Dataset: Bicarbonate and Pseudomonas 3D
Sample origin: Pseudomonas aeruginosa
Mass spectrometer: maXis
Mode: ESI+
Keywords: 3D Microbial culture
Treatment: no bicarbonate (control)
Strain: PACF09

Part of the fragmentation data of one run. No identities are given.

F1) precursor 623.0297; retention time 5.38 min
158.958: 22; 227.929: 22;
235.139: 24; 248.977: 21;
287.036: 20; 296.016: 25;
310.011: 21; 330.187: 33;
340.962: 26; 343.160: 23;
413.974: 29; 415.982: 20;
418.971: 20; 446.855: 21;
478.007: 34; 478.964: 20;
505.671: 22; 540.002: 100;
601.216: 23; 619.518: 27;
621.062: 22; 623.031: 28

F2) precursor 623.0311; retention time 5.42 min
85.062: 24; 103.949: 22;
221.026: 23; 297.173: 21;
306.876: 24; 312.916: 20;
315.093: 21; 324.029: 25;
329.173: 19; 347.208: 21;
353.951: 21; 413.978: 24;
415.998: 25; 425.178: 20;
427.949: 21; 435.047: 19;
438.042: 20; 477.992: 25;
495.987: 26; 540.011: 61;
545.516: 22; 623.026: 100

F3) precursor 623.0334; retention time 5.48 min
134.089: 33; 167.089: 28;
168.067: 26; 186.959: 28;
247.115: 25; 275.166: 27;
292.103: 25; 331.953: 51;
333.911: 31; 341.178: 27;
341.972: 29; 353.958: 25;
435.977: 30; 456.967: 28;
460.565: 25; 478.000: 41;
478.260: 26; 511.081: 26;
540.001: 79; 540.994: 26;
602.152: 30; 623.036: 100

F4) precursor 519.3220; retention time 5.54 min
159.069: 6; 215.056: 6;
216.060: 9; 224.027: 7;
224.244: 8; 247.162: 6;
260.131: 7; 260.166: 100;
261.165: 15; 261.202: 6;
284.127: 8; 306.090: 7;
311.143: 7; 313.198: 8;
352.170: 6; 386.918: 7;
402.428: 7; 421.070: 6;
421.106: 7; 432.286: 14;
447.247: 8; 449.293: 7

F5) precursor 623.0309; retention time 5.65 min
135.007: 25; 255.897: 20;
261.958: 20; 263.034: 25;
285.083: 18; 289.960: 28;
290.001: 21; 310.067: 20;
329.964: 20; 372.912: 19;
382.889: 19; 414.018: 23;
415.971: 23; 435.851: 20;
455.074: 18; 455.995: 23;
475.998: 19; 477.988: 27;
540.007: 100; 552.016: 19;
558.019: 40; 623.032: 95

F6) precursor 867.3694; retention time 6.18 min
437.196: 3; 438.193: 4;
453.167: 100; 454.170: 26;
454.244: 5; 455.169: 12

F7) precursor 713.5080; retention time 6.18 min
89.104: 12; 164.007: 11;
167.082: 12; 201.125: 13;
207.054: 11; 215.132: 10;
223.111: 11; 227.118: 12;
282.279: 18; 283.286: 10;
296.153: 17; 299.304: 100;
300.114: 11; 300.307: 28;
322.875: 15; 337.776: 10;
381.890: 11; 397.091: 12;
420.046: 12; 437.194: 61;
438.197: 18; 453.148: 11

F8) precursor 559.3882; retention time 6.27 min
104.040: 8; 135.118: 10;
146.119: 8; 187.149: 12;
270.186: 22; 271.182: 8;
271.892: 9; 272.201: 98;
273.204: 16; 274.211: 8;
288.195: 100; 289.200: 18;
290.205: 11; 291.197: 8;
293.173: 12; 301.072: 9;
303.186: 8; 321.200: 8;
327.157: 9; 328.135: 10;
355.123: 9; 374.134: 8

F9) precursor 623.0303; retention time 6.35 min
111.041: 26; 125.095: 26;
129.056: 28; 136.120: 24;
143.105: 46; 153.129: 24;
201.078: 34; 217.128: 21;
225.120: 23; 251.152: 20;
272.210: 20; 359.184: 21;
393.969: 21; 404.220: 24;
415.962: 21; 477.992: 29;
511.009: 21; 540.006: 100;
541.012: 21; 558.014: 66;
575.204: 21; 623.028: 43

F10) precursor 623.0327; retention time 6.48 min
168.003: 25; 178.018: 20;
265.949: 24; 278.875: 20;
303.051: 20; 316.955: 20;
337.027: 21; 347.297: 21;
348.869: 21; 362.034: 21;
374.238: 22; 409.191: 20;
420.507: 22; 437.188: 38;
465.985: 27; 477.997: 23;
482.857: 21; 520.942: 25;
525.280: 20; 540.006: 52;
580.982: 22; 623.028: 100

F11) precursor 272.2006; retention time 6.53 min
120.042: 10; 128.064: 10;
130.074: 9; 144.079: 9;
145.055: 10; 146.060: 16;
147.068: 14; 159.069: 54;
172.074: 41; 172.112: 9;
173.079: 29; 174.052: 15;
175.062: 49; 176.065: 12;
184.076: 35; 185.084: 22;
186.054: 10; 188.075: 20;
189.077: 14; 198.089: 9;
270.183: 11; 272.201: 100

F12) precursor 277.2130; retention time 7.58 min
84.961: 6; 93.036: 6;
93.130: 6; 109.100: 6;
117.057: 6; 119.075: 13;
121.028: 24; 121.067: 5;
131.005: 5; 143.093: 6;
146.056: 6; 147.062: 6;
149.023: 100; 160.038: 8;
173.928: 6; 175.064: 10;
188.068: 11; 202.090: 6;
216.099: 6; 223.173: 6;
233.188: 11; 275.191: 9

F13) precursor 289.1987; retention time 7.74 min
104.052: 5; 106.092: 5;
108.091: 4; 127.969: 4;
146.060: 18; 147.068: 23;
159.073: 7; 160.075: 4;
165.092: 5; 174.060: 5;
174.952: 5; 175.062: 100;
176.066: 16; 186.056: 5;
187.058: 4; 188.071: 36;
189.075: 12; 202.080: 8;
213.125: 4; 233.086: 5;
256.132: 5; 289.197: 18

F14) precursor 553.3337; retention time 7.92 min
95.089: 8; 109.100: 9;
114.841: 8; 115.963: 14;
144.084: 8; 162.142: 7;
178.172: 8; 184.081: 8;
187.057: 10; 211.131: 42;
246.106: 8; 286.178: 12;
309.147: 8; 337.031: 8;
357.188: 53; 358.189: 11;
358.235: 8; 407.274: 63;
408.284: 21; 453.968: 8;
545.966: 7; 553.332: 100

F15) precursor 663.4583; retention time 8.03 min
129.148: 12; 133.086: 21;
138.059: 11; 151.040: 11;
152.075: 10; 164.938: 11;
168.067: 11; 176.034: 10;
177.115: 11; 195.157: 11;
336.254: 12; 348.249: 18;
349.223: 14; 349.281: 11;
355.205: 10; 365.126: 15;
389.279: 14; 405.176: 11;
523.395: 11; 523.473: 10;
661.273: 12; 663.463: 100

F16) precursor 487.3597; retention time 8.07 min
79.955: 18; 81.068: 11;
141.131: 12; 148.098: 11;
162.950: 17; 197.156: 12;
202.034: 11; 209.076: 12;
218.183: 12; 220.987: 16;
243.072: 12; 244.046: 11;
256.005: 13; 282.882: 11;
289.222: 12; 305.155: 12;
306.232: 11; 312.290: 13;
336.706: 13; 453.049: 12;
485.333: 12; 487.360: 100

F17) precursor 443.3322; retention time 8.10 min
95.085: 7; 131.941: 8;
135.086: 9; 139.112: 8;
153.865: 7; 162.968: 7;
163.143: 9; 167.017: 7;
205.040: 8; 212.020: 7;
219.171: 10; 223.209: 8;
228.145: 8; 229.119: 8;
240.029: 8; 247.099: 8;
254.078: 7; 285.183: 7;
331.210: 7; 354.194: 10;
371.171: 9; 443.333: 100

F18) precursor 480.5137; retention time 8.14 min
111.094: 11; 147.079: 11;
154.089: 9; 164.917: 10;
195.955: 10; 214.968: 11;
241.087: 9; 243.128: 11;
256.257: 18; 264.266: 10;
266.192: 12; 339.202: 11;
341.318: 10; 357.197: 10;
375.230: 10; 378.251: 10;
391.289: 9; 407.191: 12;
432.133: 11; 433.051: 9;
435.292: 10; 480.513: 100

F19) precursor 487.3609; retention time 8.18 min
117.059: 6; 142.964: 5;
151.147: 6; 184.038: 6;
205.054: 5; 243.956: 6;
249.115: 5; 251.124: 6;
259.022: 6; 263.240: 5;
271.001: 6; 287.130: 5;
299.174: 5; 328.074: 5;
342.178: 5; 355.063: 5;
361.126: 6; 379.230: 6;
381.040: 5; 381.214: 5;
383.278: 5; 487.360: 100

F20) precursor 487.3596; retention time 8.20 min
121.032: 13; 121.078: 14;
124.040: 11; 129.094: 12;
190.910: 10; 195.138: 13;
212.174: 11; 229.026: 11;
250.192: 13; 285.892: 12;
287.238: 11; 305.145: 10;
326.891: 10; 371.160: 10;
399.097: 10; 427.822: 14;
431.270: 14; 461.260: 11;
468.172: 10; 479.883: 12;
485.240: 11; 487.358: 100

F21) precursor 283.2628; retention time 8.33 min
77.004: 13; 119.087: 13;
121.100: 16; 129.069: 14;
132.046: 15; 147.070: 24;
148.076: 15; 155.013: 14;
158.057: 13; 160.035: 14;
174.057: 13; 175.061: 53;
176.070: 21; 177.086: 15;
186.054: 100; 187.065: 13;
188.071: 17; 188.121: 15;
189.082: 15; 200.070: 26;
213.938: 14; 227.140: 14

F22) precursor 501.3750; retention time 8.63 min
109.060: 11; 115.068: 15;
124.086: 10; 178.105: 11;
180.904: 10; 226.934: 12;
235.200: 12; 260.166: 11;
275.159: 9; 288.155: 11;
291.258: 10; 295.298: 10;
317.210: 12; 319.267: 11;
321.241: 11; 360.334: 11;
370.953: 12; 385.179: 10;
397.249: 11; 453.299: 11;
458.285: 12; 501.377: 100

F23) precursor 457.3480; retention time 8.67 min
95.079: 7; 97.063: 8;
121.102: 8; 162.073: 7;
170.039: 7; 179.176: 8;
197.092: 8; 211.098: 8;
229.116: 8; 260.057: 9;
260.230: 7; 268.135: 8;
289.020: 8; 301.258: 8;
336.185: 9; 349.173: 7;
361.678: 7; 362.177: 9;
387.287: 8; 454.506: 7;
455.333: 11; 457.349: 100

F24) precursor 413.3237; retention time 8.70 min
91.056: 9; 115.110: 11;
121.098: 10; 133.104: 10;
173.098: 10; 199.095: 10;
205.100: 9; 213.104: 12;
227.146: 11; 233.114: 9;
247.074: 9; 249.119: 12;
256.011: 10; 298.264: 11;
307.960: 13; 332.152: 11;
333.319: 11; 355.310: 9;
356.300: 15; 410.076: 9;
410.482: 9; 413.324: 100

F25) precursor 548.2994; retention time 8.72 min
106.073: 8; 111.043: 8;
115.963: 8; 119.085: 100;
120.087: 13; 129.055: 8;
133.064: 13; 135.081: 20;
142.077: 9; 143.102: 9;
157.099: 8; 198.090: 8;
200.117: 8; 208.074: 8;
217.119: 8; 229.122: 8;
263.129: 34; 293.151: 8;
356.128: 8; 378.391: 8;
501.506: 8; 531.279: 9

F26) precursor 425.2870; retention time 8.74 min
83.088: 8; 107.054: 12;
107.089: 10; 130.996: 8;
138.990: 10; 143.062: 8;
184.883: 8; 184.953: 9;
187.114: 9; 211.116: 8;
212.154: 12; 215.955: 9;
226.010: 10; 238.084: 9;
259.996: 8; 320.148: 8;
324.326: 40; 325.326: 11;
327.315: 12; 335.974: 9;
423.304: 10; 425.287: 100

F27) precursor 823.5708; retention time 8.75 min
120.967: 17; 133.086: 14;
184.072: 100; 227.206: 15;
315.192: 14; 347.252: 13;
356.987: 16; 374.242: 13;
410.398: 12; 443.237: 13;
505.198: 15; 553.247: 30;
554.255: 21; 560.991: 12;
591.538: 13; 628.603: 14;
646.599: 18; 661.529: 13;
762.496: 18; 763.564: 13;
821.376: 13; 823.575: 81

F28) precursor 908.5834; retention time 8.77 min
144.067: 14; 162.077: 100;
184.072: 12; 227.200: 15;
235.936: 12; 237.223: 12;
265.253: 12; 283.996: 14;
312.262: 12; 313.269: 12;
334.079: 13; 339.281: 17;
365.153: 16; 575.503: 59;
576.499: 28; 577.518: 60;
577.590: 14; 578.520: 50;
579.534: 15; 589.532: 13;
774.508: 14; 908.584: 20

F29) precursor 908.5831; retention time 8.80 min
89.066: 15; 162.073: 47;
224.029: 12; 269.135: 13;
273.217: 22; 311.253: 12;
315.124: 13; 339.287: 42;
343.215: 12; 356.139: 18;
388.126: 12; 427.247: 13;
463.286: 13; 575.504: 66;
575.574: 13; 576.502: 40;
577.520: 100; 577.610: 14;
578.520: 26; 579.516: 26;
698.504: 13; 904.579: 14

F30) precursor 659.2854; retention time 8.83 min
135.083: 16; 218.133: 13;
235.130: 12; 257.097: 15;
260.176: 17; 264.270: 30;
267.117: 16; 321.225: 13;
331.272: 14; 337.173: 15;
349.251: 12; 363.283: 16;
381.219: 14; 388.252: 12;
392.288: 18; 413.096: 13;
502.497: 15; 503.501: 17;
520.515: 19; 526.711: 14;
603.211: 18; 659.283: 100

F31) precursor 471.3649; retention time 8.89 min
109.098: 8; 115.967: 7;
118.083: 8; 135.118: 7;
144.994: 10; 167.115: 11;
192.788: 9; 201.162: 8;
221.999: 7; 227.036: 7;
229.086: 8; 253.125: 8;
271.230: 9; 289.219: 8;
311.167: 8; 321.159: 7;
338.028: 8; 401.336: 8;
425.303: 7; 426.339: 7;
428.336: 8; 471.366: 100

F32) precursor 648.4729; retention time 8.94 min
124.091: 36; 161.075: 34;
172.111: 40; 198.075: 31;
210.887: 31; 262.975: 30;
264.272: 33; 283.277: 31;
297.948: 32; 300.279: 31;
313.162: 31; 321.212: 37;
329.252: 39; 343.211: 35;
347.259: 33; 364.287: 37;
451.350: 33; 561.626: 34;
603.362: 32; 628.385: 34;
645.678: 36; 648.474: 100

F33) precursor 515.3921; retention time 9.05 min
129.107: 7; 132.099: 8;
163.092: 6; 165.055: 6;
173.012: 6; 223.144: 6;
230.985: 6; 232.032: 7;
249.184: 8; 250.101: 6;
277.148: 7; 286.178: 7;
299.174: 7; 304.038: 7;
364.295: 6; 366.259: 6;
408.086: 7; 409.943: 7;
467.286: 7; 488.178: 8;
513.317: 6; 515.391: 100

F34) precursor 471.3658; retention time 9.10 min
123.120: 11; 135.116: 9;
169.086: 8; 173.059: 12;
173.098: 8; 184.138: 8;
193.199: 8; 234.156: 8;
245.072: 8; 249.147: 9;
263.166: 9; 305.169: 9;
307.256: 13; 313.176: 9;
322.186: 10; 335.158: 8;
337.871: 8; 348.335: 8;
354.127: 11; 400.282: 9;
469.294: 8; 471.366: 100

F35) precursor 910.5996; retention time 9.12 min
127.058: 14; 144.067: 12;
162.075: 75; 162.101: 14;
163.077: 12; 163.084: 11;
275.047: 13; 283.016: 14;
336.101: 14; 490.346: 12;
531.232: 12; 573.496: 15;
575.502: 61; 576.505: 36;
577.516: 100; 578.516: 52;
591.529: 12; 592.550: 12;
905.219: 12; 908.579: 12;
908.625: 18; 910.604: 27

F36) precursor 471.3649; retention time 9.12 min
101.069: 12; 107.056: 16;
116.057: 14; 121.100: 10;
160.050: 16; 203.095: 11;
213.891: 11; 244.136: 11;
254.211: 13; 265.143: 12;
274.174: 11; 290.915: 12;
293.174: 12; 300.169: 12;
313.109: 14; 336.316: 11;
351.160: 11; 359.304: 14;
373.081: 18; 416.242: 13;
469.334: 12; 471.364: 100

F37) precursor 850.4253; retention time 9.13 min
45.909: 14; 168.070: 13;
168.093: 13; 183.157: 12;
184.073: 100; 185.076: 12;
208.100: 14; 305.990: 13;
333.199: 12; 358.303: 16;
360.319: 12; 374.295: 13;
406.326: 18; 492.161: 13;
504.349: 12; 518.310: 13;
520.461: 15; 808.005: 26;
848.421: 18; 848.436: 21;
848.505: 12; 850.428: 74

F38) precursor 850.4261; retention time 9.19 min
144.096: 14; 165.096: 10;
175.155: 11; 184.073: 100;
184.107: 17; 305.984: 17;
337.009: 10; 372.344: 11;
375.277: 17; 385.195: 10;
393.124: 12; 434.743: 11;
438.508: 11; 449.363: 11;
492.280: 10; 684.657: 11;
736.478: 12; 791.478: 10;
807.995: 12; 808.985: 14;
848.428: 13; 850.424: 56

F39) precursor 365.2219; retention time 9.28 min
96.082: 15; 107.085: 13;
109.098: 12; 135.044: 11;
143.083: 12; 158.110: 13;
184.073: 30; 185.077: 13;
187.146: 13; 209.057: 18;
223.084: 11; 235.089: 15;
235.110: 18; 244.046: 12;
251.081: 100; 252.086: 66;
264.270: 27; 265.098: 12;
266.176: 11; 318.180: 13;
347.163: 13; 350.200: 15

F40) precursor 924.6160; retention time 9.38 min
162.075: 9; 334.090: 4;
353.304: 4; 591.534: 19;
592.536: 11; 922.011: 100;
922.150: 3; 923.011: 28

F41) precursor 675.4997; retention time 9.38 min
85.095: 13; 104.066: 12;
124.084: 13; 146.980: 10;
151.098: 11; 221.109: 13;
231.124: 11; 235.115: 10;
256.259: 11; 260.172: 12;
281.176: 12; 313.212: 11;
333.265: 10; 335.231: 12;
347.295: 17; 377.289: 10;
416.368: 11; 491.108: 11;
530.843: 10; 535.480: 14;
655.444: 11; 675.499: 100

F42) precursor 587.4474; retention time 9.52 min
125.092: 12; 149.104: 10;
149.133: 10; 169.012: 9;
183.133: 11; 184.983: 15;
239.152: 10; 254.186: 10;
279.160: 11; 288.206: 10;
291.200: 9; 305.242: 10;
329.159: 10; 419.273: 10;
424.703: 12; 441.326: 9;
457.180: 9; 469.364: 9;
526.515: 9; 541.322: 11;
584.547: 13; 587.452: 100

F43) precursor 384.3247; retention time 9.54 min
107.084: 7; 123.119: 6;
132.046: 8; 147.118: 7;
157.004: 7; 159.068: 8;
172.077: 8; 173.069: 7;
177.168: 7; 179.938: 7;
183.122: 8; 213.955: 6;
215.952: 9; 228.142: 9;
263.233: 7; 271.168: 7;
298.221: 8; 324.327: 16;
338.328: 12; 367.230: 7;
382.443: 12; 384.324: 100

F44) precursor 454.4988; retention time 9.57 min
95.089: 16; 112.081: 12;
114.063: 12; 175.220: 12;
176.996: 12; 183.095: 12;
193.080: 18; 203.151: 12;
211.110: 14; 226.250: 12;
227.197: 14; 239.131: 13;
239.155: 12; 254.285: 22;
258.268: 13; 296.324: 12;
309.217: 18; 315.241: 12;
375.357: 13; 436.495: 27;
452.284: 12; 454.493: 100

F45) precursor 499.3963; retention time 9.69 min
58.895: 10; 101.071: 11;
124.091: 13; 135.116: 11;
156.126: 11; 165.112: 16;
172.090: 11; 183.114: 10;
258.143: 10; 270.151: 10;
276.159: 11; 277.174: 11;
295.117: 11; 323.203: 11;
326.126: 10; 342.218: 12;
357.329: 10; 359.323: 10;
382.352: 14; 433.420: 11;
463.279: 10; 499.396: 100

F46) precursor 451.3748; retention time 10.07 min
88.052: 44; 101.073: 35;
121.098: 36; 146.992: 40;
170.189: 36; 177.091: 35;
200.995: 37; 212.994: 34;
213.917: 48; 226.256: 59;
240.231: 61; 241.237: 34;
245.246: 40; 254.246: 38;
254.286: 100; 310.351: 38;
333.275: 38; 334.121: 37;
413.267: 34; 436.491: 51;
449.321: 46; 451.374: 60

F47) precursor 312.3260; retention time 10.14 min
102.097: 17; 128.050: 20;
132.124: 15; 137.082: 16;
144.135: 15; 146.058: 40;
146.995: 15; 147.070: 34;
148.083: 19; 156.059: 15;
163.100: 16; 174.051: 18;
175.061: 100; 186.057: 43;
188.071: 36; 202.083: 16;
237.122: 15; 244.130: 20;
268.259: 19; 269.204: 16;
310.260: 17; 312.325: 90

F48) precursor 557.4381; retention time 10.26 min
95.083: 10; 123.116: 12;
124.091: 19; 133.087: 12;
150.098: 12; 198.145: 11;
225.806: 15; 260.156: 13;
260.239: 11; 261.257: 11;
264.273: 12; 288.206: 15;
292.021: 12; 297.677: 11;
322.310: 11; 403.274: 13;
416.424: 11; 513.402: 11;
513.513: 11; 514.421: 11;
526.328: 11; 557.438: 100

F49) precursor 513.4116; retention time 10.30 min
56.004: 13; 95.083: 11;
137.096: 10; 145.102: 10;
153.131: 12; 172.119: 10;
183.119: 12; 191.105: 9;
219.171: 9; 251.200: 10;
254.246: 17; 255.067: 10;
285.286: 11; 401.300: 11;
471.369: 10; 471.410: 14;
493.149: 11; 510.349: 10;
510.528: 9; 510.874: 11;
511.396: 9; 513.413: 100

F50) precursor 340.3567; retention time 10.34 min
85.101: 9; 88.072: 20;
95.087: 11; 100.090: 9;
109.099: 10; 130.073: 11;
137.131: 8; 139.150: 11;
143.848: 10; 146.030: 10;
146.061: 9; 175.061: 19;
177.168: 9; 186.052: 10;
200.078: 11; 202.073: 9;
224.935: 11; 235.109: 10;
250.186: 10; 281.120: 9;
284.208: 9; 340.357: 100

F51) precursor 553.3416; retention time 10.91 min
98.989: 13; 101.073: 11;
125.096: 12; 133.083: 9;
139.117: 10; 196.114: 10;
227.062: 8; 247.211: 10;
252.272: 9; 264.267: 15;
293.266: 9; 296.344: 11;
363.177: 8; 437.401: 8;
441.213: 21; 497.279: 100;
498.280: 42; 498.375: 8;
550.432: 10; 550.623: 29;
551.345: 10; 551.632: 17

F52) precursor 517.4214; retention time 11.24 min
79.054: 33; 123.116: 26;
175.115: 25; 201.122: 27;
229.164: 40; 235.161: 25;
270.239: 30; 286.185: 26;
295.141: 25; 307.281: 25;
312.178: 25; 335.260: 31;
449.342: 24; 469.450: 24;
472.409: 32; 473.410: 30;
503.359: 27; 514.484: 25;
515.362: 33; 515.398: 25;
515.429: 40; 517.414: 100

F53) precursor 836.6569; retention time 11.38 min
111.119: 11; 123.077: 11;
147.079: 11; 152.087: 14;
184.070: 27; 247.202: 11;
284.017: 13; 284.154: 10;
311.308: 12; 348.168: 10;
370.318: 12; 377.177: 12;
380.198: 10; 453.363: 11;
483.390: 12; 502.392: 11;
539.442: 16; 605.537: 10;
729.779: 12; 737.424: 11;
768.562: 11; 836.662: 100

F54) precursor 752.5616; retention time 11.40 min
151.145: 12; 162.078: 13;
164.007: 64; 165.009: 13;
177.115: 16; 184.073: 34;
288.240: 15; 385.226: 13;
387.226: 13; 398.093: 13;
448.003: 14; 473.274: 13;
563.305: 14; 591.541: 18;
611.488: 13; 613.521: 30;
709.585: 13; 711.488: 17;
713.981: 13; 748.579: 13;
750.495: 14; 752.565: 100

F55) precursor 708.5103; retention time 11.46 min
173.067: 15; 184.072: 24;
203.137: 13; 247.202: 17;
439.205: 19; 495.266: 37;
496.271: 24; 498.405: 17;
551.331: 100; 552.329: 21;
553.334: 20; 564.500: 36;
565.506: 15; 607.393: 72;
608.390: 48; 608.441: 15;
609.402: 27; 625.246: 13;
663.454: 59; 664.454: 42;
665.462: 29; 706.481: 14

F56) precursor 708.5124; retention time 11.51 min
185.075: 6; 247.208: 7;
415.318: 6; 439.200: 6;
495.265: 46; 496.265: 10;
497.270: 8; 551.330: 71;
552.331: 26; 553.337: 7;
563.502: 6; 564.506: 17;
565.508: 7; 607.391: 100;
608.395: 26; 609.399: 8;
643.525: 6; 663.451: 87;
664.458: 27; 666.459: 6;
668.244: 8; 705.478: 10

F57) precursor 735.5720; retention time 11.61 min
90.977: 7; 109.098: 7;
121.096: 7; 184.073: 100;
185.076: 9; 205.188: 8;
244.158: 7; 322.319: 7;
323.250: 8; 345.211: 7;
353.303: 10; 355.303: 8;
506.723: 7; 575.534: 8;
590.521: 15; 591.536: 52;
591.658: 8; 592.538: 46;
593.543: 21; 703.784: 8;
733.466: 10; 735.580: 10

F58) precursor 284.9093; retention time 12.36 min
95.085: 52; 106.065: 45;
128.956: 43; 146.054: 43;
147.077: 37; 161.078: 41;
175.063: 100; 175.110: 58;
183.179: 39; 184.081: 37;
186.054: 99; 200.069: 36;
203.889: 40; 213.078: 43;
215.890: 36; 229.125: 41;
240.235: 94; 241.235: 59;
242.134: 49; 243.013: 44;
271.168: 40; 283.165: 39

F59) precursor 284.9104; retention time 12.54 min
71.983: 17; 86.094: 19;
106.061: 16; 121.100: 19;
123.117: 18; 135.120: 17;
151.113: 20; 165.112: 20;
175.062: 66; 176.063: 18;
186.053: 100; 188.066: 25;
189.102: 17; 198.101: 22;
202.084: 19; 203.174: 18;
227.099: 18; 240.234: 79;
241.241: 17; 268.153: 18;
268.302: 20; 280.900: 17

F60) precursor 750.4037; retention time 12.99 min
164.008: 32; 184.073: 18;
215.108: 7; 492.250: 7;
589.526: 7; 605.543: 10;
607.563: 10; 612.505: 16;
615.498: 11; 616.576: 7;
617.511: 16; 709.380: 100;
709.478: 19; 710.380: 51;
710.483: 11; 711.380: 45;
712.387: 12; 712.523: 8;
713.392: 8; 747.606: 12;
748.481: 12; 750.405: 7

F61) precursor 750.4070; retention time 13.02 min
118.059: 14; 120.966: 24;
164.010: 28; 184.074: 27;
255.147: 14; 281.863: 14;
362.348: 15; 369.259: 14;
591.532: 28; 605.553: 17;
606.560: 25; 612.511: 21;
616.575: 14; 618.536: 26;
709.377: 100; 710.386: 52;
710.498: 26; 711.382: 100;
711.505: 29; 712.382: 19;
746.580: 15; 748.505: 23

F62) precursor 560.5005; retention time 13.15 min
123.118: 6; 124.089: 11;
125.087: 6; 165.111: 5;
174.989: 5; 181.943: 5;
190.098: 6; 199.123: 8;
217.031: 7; 221.135: 6;
221.179: 5; 223.185: 5;
242.845: 6; 269.223: 5;
270.062: 11; 275.090: 5;
291.241: 5; 343.186: 5;
392.115: 5; 522.408: 5;
557.452: 5; 560.501: 100

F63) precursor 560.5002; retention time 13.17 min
83.061: 4; 101.063: 4;
124.088: 8; 125.087: 4;
202.037: 4; 207.120: 4;
224.015: 9; 226.950: 4;
233.026: 4; 251.045: 4;
260.166: 4; 275.008: 5;
290.908: 4; 307.148: 4;
310.071: 5; 343.123: 4;
436.300: 4; 494.273: 5;
503.194: 5; 517.495: 4;
558.433: 4; 560.501: 100
